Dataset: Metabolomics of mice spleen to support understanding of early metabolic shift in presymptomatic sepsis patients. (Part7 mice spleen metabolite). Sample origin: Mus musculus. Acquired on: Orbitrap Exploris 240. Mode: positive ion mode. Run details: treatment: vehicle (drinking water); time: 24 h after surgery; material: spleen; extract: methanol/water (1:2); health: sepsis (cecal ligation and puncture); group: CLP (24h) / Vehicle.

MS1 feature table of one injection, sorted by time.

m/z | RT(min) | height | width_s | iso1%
461.225 | 2.34 | 3.4e5 | 11 | 26
73.969 | 2.34 | 3.1e5 | 7 | -
278.153 | 2.35 | 6.3e5 | 3 | 10
80.049 | 2.38 | 4.4e5 | 6 | -
231.116 | 2.39 | 4.6e5 | 16 | 24
274.187 | 2.41 | 1.5e6 | 4 | 11
89.964 | 2.41 | 6.1e5 | 8 | -
237.090 | 2.41 | 3.9e5 | 4 | 8
117.959 | 2.44 | 1.6e6 | 86 | -
289.187 | 2.45 | 1.3e6 | 5 | 13
303.177 | 2.45 | 6.2e5 | 5 | -
145.049 | 2.45 | 5.7e5 | 2 | -
69.045 | 2.45 | 4.0e5 | 18 | -
231.097 | 2.45 | 2.5e5 | 11 | 12
74.096 | 2.45 | 2.5e5 | 9 | -
80.049 | 2.46 | 4.9e5 | 3 | -
145.049 | 2.47 | 9.5e5 | 3 | 6
85.028 | 2.47 | 8.0e5 | 3 | 5
90.055 | 2.47 | 4.5e5 | 2 | -
73.969 | 2.47 | 3.8e5 | 5 | -
205.121 | 2.47 | 3.6e5 | 4 | -
308.091 | 2.48 | 1.7e6 | 4 | 14
183.074 | 2.48 | 3.6e5 | 4 | -
227.103 | 2.53 | 3.4e5 | 5 | 11
244.129 | 2.53 | 3.4e5 | 5 | 11
226.119 | 2.53 | 2.9e5 | 5 | 10
287.117 | 2.53 | 2.3e5 | 4 | 13
276.167 | 2.55 | 1.3e6 | 5 | 10
73.969 | 2.58 | 2.8e5 | 5 | -
120.065 | 2.60 | 2.3e6 | 4 | 4
173.092 | 2.60 | 1.5e6 | 4 | 9
213.085 | 2.60 | 4.9e5 | 4 | -
200.103 | 2.61 | 2.1e6 | 4 | 8
201.087 | 2.61 | 1.9e6 | 5 | 9
84.044 | 2.64 | 1.2e6 | 4 | 4
131.053 | 2.64 | 3.3e5 | 4 | 10
240.095 | 2.64 | 2.3e5 | 5 | 8
370.172 | 2.66 | 3.8e5 | 5 | 15
306.159 | 2.67 | 2.4e6 | 5 | 10
275.135 | 2.71 | 4.2e5 | 4 | 10
229.155 | 2.76 | 2.5e5 | 6 | 12
235.092 | 2.80 | 2.7e5 | 4 | 9
248.124 | 2.87 | 2.2e6 | 5 | 9
231.097 | 2.88 | 3.2e5 | 5 | 10
230.113 | 2.89 | 3.1e5 | 4 | -
89.964 | 2.94 | 7.4e5 | 50 | -
324.167 | 2.94 | 4.8e5 | 13 | 16
135.969 | 2.94 | 4.0e5 | 99 | -
310.176 | 2.95 | 6.7e5 | 5 | 16
215.648 | 2.96 | 6.0e5 | 6 | 19
117.959 | 2.98 | 1.6e6 | 43 | -
265.085 | 2.98 | 2.3e5 | 4 | 12
262.140 | 3.00 | 1.0e6 | 5 | 11
262.176 | 3.01 | 8.9e5 | 5 | 12
166.086 | 3.01 | 3.4e5 | 4 | -
187.108 | 3.01 | 3.2e5 | 20 | 9
319.140 | 3.04 | 4.0e5 | 4 | 16
72.081 | 3.07 | 1.2e6 | 3 | 5
73.969 | 3.07 | 2.7e5 | 26 | -
276.119 | 3.10 | 2.6e5 | 4 | 11
204.087 | 3.11 | 8.2e5 | 5 | 10
186.076 | 3.11 | 3.2e5 | 5 | 9
236.113 | 3.11 | 2.4e5 | 5 | 8
349.208 | 3.12 | 1.2e6 | 5 | 15
173.092 | 3.13 | 3.2e5 | 4 | 9
212.113 | 3.17 | 5.5e5 | 5 | 8
163.060 | 3.17 | 3.8e5 | 5 | 7
217.068 | 3.17 | 2.6e5 | 5 | 8
275.135 | 3.19 | 3.8e5 | 5 | 11
290.171 | 3.25 | 8.8e5 | 5 | 13
80.049 | 3.26 | 5.6e5 | 42 | -
221.113 | 3.28 | 7.8e5 | 4 | -
203.103 | 3.28 | 4.1e5 | 4 | 8
191.103 | 3.30 | 2.2e6 | 4 | 7
330.693 | 3.30 | 2.8e5 | 10 | 29
74.060 | 3.30 | 2.5e5 | 6 | -
173.092 | 3.30 | 2.4e5 | 4 | -
73.969 | 3.32 | 3.8e5 | 13 | -
89.964 | 3.34 | 6.2e5 | 7 | -
278.117 | 3.34 | 5.8e5 | 6 | 12
549.100 | 3.34 | 4.0e5 | 6 | 25
266.075 | 3.37 | 5.9e5 | 8 | 10
251.106 | 3.38 | 5.3e5 | 6 | 11
441.111 | 3.45 | 2.4e5 | 6 | 17
246.145 | 3.49 | 9.9e5 | 5 | 11
240.096 | 3.49 | 2.8e5 | 5 | 9
304.162 | 3.51 | 1.6e6 | 5 | 13
201.087 | 3.53 | 6.4e5 | 5 | 9
205.118 | 3.54 | 7.7e5 | 5 | 10
152.057 | 3.54 | 3.5e5 | 5 | 6
72.081 | 3.55 | 1.0e6 | 5 | 5
221.113 | 3.61 | 2.0e6 | 5 | 3
203.103 | 3.61 | 3.5e5 | 5 | 10
263.889 | 3.66 | 2.4e5 | 80 | 7
264.873 | 3.68 | 2.9e5 | 99 | 7
136.062 | 3.69 | 6.1e5 | 5 | 6
248.124 | 3.69 | 3.1e5 | 5 | 11
317.193 | 3.69 | 2.9e5 | 5 | 12
117.959 | 3.74 | 1.6e6 | 9 | -
73.969 | 3.74 | 2.5e5 | 14 | -
